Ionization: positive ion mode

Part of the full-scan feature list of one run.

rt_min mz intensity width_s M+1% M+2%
15.19 100.014 6.7e1 18 - -
15.19 486.506 2.9e1 8 - -
15.19 111.278 2.1e1 20 - -
15.19 506.468 7.5e1 7 - -
15.19 596.581 6.7e1 4 - -
15.19 686.644 3.1e1 4 - -
15.20 518.461 4.7e1 4 - -
15.20 470.472 4.7e1 5 - -
15.20 649.635 4.4e1 5 - -
15.20 701.665 1.9e1 4 - -
15.21 507.462 3.7e1 8 - -
15.22 624.625 7.0e1 4 - -
15.22 113.520 2.0e1 6 - -
15.23 471.305 3.8e1 5 - -
15.23 341.905 1.5e1 6 - -
15.24 658.640 5.2e1 4 - -
15.24 530.444 3.2e1 7 - -
15.24 513.567 1.6e1 4 - -
15.25 672.648 5.2e1 5 - -
15.25 556.535 4.9e1 2 - -
15.25 605.572 4.7e1 4 - -
15.25 638.607 4.0e1 3 - -
15.25 558.490 5.3e1 9 - -
15.25 700.659 4.0e1 6 - -
15.25 101.010 3.1e1 6 - -
15.25 156.989 2.1e1 4 - -
15.26 113.966 3.2e1 8 - -
15.26 661.667 3.1e1 5 - -
15.26 681.668 2.2e1 3 - -
15.26 188.984 2.1e1 4 - -
15.27 644.602 4.8e1 6 - -
15.28 622.626 8.2e1 5 - -
15.28 142.993 5.0e1 6 - -
15.28 509.480 4.2e1 4 - -
15.28 584.501 3.1e1 4 - -
15.29 630.595 6.4e1 5 - -
15.29 579.536 4.7e1 5 - -
15.30 494.468 8.5e1 10 - -
15.30 518.466 5.8e1 3 46 -
15.30 577.531 5.6e1 5 - -
15.30 484.477 5.0e1 4 - -
15.30 652.660 4.9e1 6 - -
15.30 480.451 4.2e1 6 - -
15.30 623.595 3.4e1 7 - -
15.30 154.975 3.2e1 3 - -
15.30 468.420 2.3e1 4 - -
15.30 140.992 7.7e1 4 - -
15.30 650.640 6.6e1 6 - -
15.30 698.664 3.1e1 4 - -
15.30 103.958 2.2e1 6 - -
15.31 586.547 5.6e1 4 - -
15.31 114.015 3.9e1 4 - -
15.32 185.987 2.6e1 3 - -
15.33 532.496 7.1e1 8 - -
15.34 644.615 6.9e1 5 - -
15.34 600.526 4.7e1 4 - -
15.34 224.989 3.8e1 3 - -
15.34 495.448 2.5e1 5 - -
15.34 673.638 2.4e1 7 - -
15.35 101.508 3.9e1 12 - -
15.35 639.626 2.9e1 4 - -
15.36 577.556 7.0e1 3 - -
15.36 484.466 4.3e1 4 - -
15.36 535.565 2.0e1 5 - -
15.36 602.565 8.5e1 3 - -
15.36 617.582 5.2e1 7 - -
15.36 492.466 4.8e1 5 - -
15.37 567.572 7.3e1 4 - -
15.37 637.661 4.6e1 4 - -
15.37 533.501 3.7e1 5 - -
15.37 102.085 1.8e1 4 - -
15.38 676.680 5.8e1 5 - -
15.39 506.475 6.6e1 6 - -
15.39 678.675 5.6e1 3 - -
15.39 284.911 4.5e1 4 - -
15.39 720.695 3.0e1 4 - -
15.40 518.474 5.9e1 5 - -
15.40 523.498 5.3e1 6 - -
15.40 500.535 2.9e1 3 - -
15.41 601.544 4.4e1 5 - -
15.41 649.616 4.2e1 6 - -
15.41 490.474 1.8e1 6 - -
15.42 633.609 6.1e1 4 - -
15.42 101.013 2.7e1 4 - -
15.42 188.971 2.2e1 3 - -
15.44 614.569 6.4e1 4 - -
15.44 656.594 4.5e1 3 - -
15.44 113.976 2.5e1 5 - -
15.44 643.550 2.1e1 6 - -
15.44 165.992 1.7e1 5 - -
15.45 662.650 7.5e1 7 - -
15.45 638.674 5.7e1 6 - -
15.45 724.671 2.8e1 6 - -
15.46 512.511 8.8e1 3 - -
15.46 650.627 8.2e1 5 - -
15.46 573.511 4.9e1 4 - -
15.46 113.965 2.6e1 3 - -
15.47 111.277 1.3e1 4 - -
15.47 541.539 5.7e1 6 - -
15.47 503.428 2.3e1 5 - -
15.48 702.678 4.0e1 3 - -
15.48 497.464 2.7e1 5 - -
15.49 640.600 4.1e1 5 - -
15.49 101.009 3.7e1 2 - -
15.50 553.545 7.3e1 8 - -
15.50 506.472 6.9e1 3 - -
15.50 535.493 6.6e1 8 - -
15.50 530.514 3.8e1 5 - -
15.50 633.569 3.3e1 3 - -
15.51 621.631 6.7e1 6 - -
15.51 142.989 4.4e1 11 - -
15.51 521.471 3.5e1 5 - -
15.52 490.424 3.8e1 3 - -
15.52 670.654 5.1e1 4 - -
15.52 183.973 2.4e1 5 - -
15.52 667.588 1.7e1 4 - -
15.53 630.584 7.7e1 5 - -
15.53 549.529 6.3e1 5 - -
15.53 466.429 3.4e1 5 - -
15.53 556.447 2.0e1 5 - -
15.54 649.640 5.3e1 9 - -
15.55 581.554 6.0e1 4 - -
15.56 642.603 5.7e1 5 - -
15.56 561.523 5.2e1 6 - -
15.57 642.582 5.2e1 5 - -
15.57 659.604 2.6e1 4 - -
15.58 146.984 4.8e1 4 - -
15.58 712.601 1.5e1 4 - -
15.58 658.616 8.1e1 4 - -
15.58 689.645 3.8e1 4 - -
15.58 468.489 2.4e1 4 - -
15.59 607.613 7.5e1 4 - -
15.59 652.645 6.6e1 5 - -
15.59 100.011 3.8e1 11 - -
15.59 101.509 2.7e1 18 - -
15.59 306.887 2.5e1 8 - -
15.59 188.976 1.4e1 4 - -
15.60 577.550 7.8e1 3 - -
15.61 561.518 6.5e1 3 - -
15.61 145.960 4.6e1 4 - -
15.61 732.732 3.5e1 7 - -
15.62 498.498 8.0e1 5 - -
15.62 494.475 7.7e1 3 - -
15.62 492.471 5.2e1 3 - -
15.62 708.761 2.7e1 5 - -
15.62 746.707 1.6e1 3 - -
15.63 679.664 4.7e1 5 - -
15.63 567.574 8.7e1 3 - -
15.64 511.497 5.1e1 4 - -
15.64 158.965 3.9e1 4 - -
15.64 487.354 3.0e1 6 - -
15.64 673.626 2.8e1 3 - -
15.64 494.817 2.3e1 4 - -
15.65 628.579 7.0e1 6 - -
15.65 715.710 2.6e1 4 - -
15.65 731.763 1.9e1 4 - -
15.66 658.626 8.5e1 7 51 92
15.66 674.655 8.5e1 6 - -
15.66 112.520 8.0e1 11 - -
15.66 514.518 3.9e1 8 - -
15.66 408.344 2.3e1 4 - -
15.67 482.477 7.0e1 3 - -
15.67 101.006 1.7e1 4 - -
15.68 676.671 8.5e1 14 - -
15.68 512.514 8.0e1 4 - -
15.68 688.657 7.2e1 4 - -
15.69 581.585 8.6e1 7 - -
15.69 339.341 5.5e1 4 - -
15.70 456.450 3.7e1 9 - -
15.70 224.990 2.2e1 3 - -
15.71 664.675 8.1e1 5 - -
15.71 584.574 6.8e1 5 - -
15.71 656.613 6.3e1 8 - -
15.71 535.494 5.2e1 4 - -
15.72 661.637 6.4e1 5 - -
15.72 613.494 1.9e1 4 - -
15.73 480.460 4.7e1 3 - -
15.73 585.576 4.4e1 4 - -
15.73 626.637 4.3e1 4 - -
15.74 139.986 7.8e1 8 - -
15.74 617.592 5.9e1 7 - -
15.75 140.995 7.1e1 11 - -
15.75 778.662 1.5e1 4 - -
15.76 581.568 8.8e1 5 - -
15.76 553.528 8.5e1 4 - -
15.76 543.544 2.1e1 3 - -
15.77 110.019 7.7e1 18 - -
15.77 492.460 5.2e1 3 - -
15.77 715.676 2.7e1 6 - -
15.78 692.698 6.4e1 3 - -
15.78 427.317 3.8e1 4 - -
15.78 101.014 2.3e1 6 - -
15.79 672.643 7.4e1 3 - -
15.79 226.950 5.0e1 8 - -
15.79 681.646 3.1e1 6 - -
15.80 482.473 7.8e1 9 - -
15.80 595.590 7.0e1 4 - -
15.80 144.987 8.3e1 17 - -
15.80 541.541 5.6e1 6 - -
15.80 558.481 4.2e1 4 - -
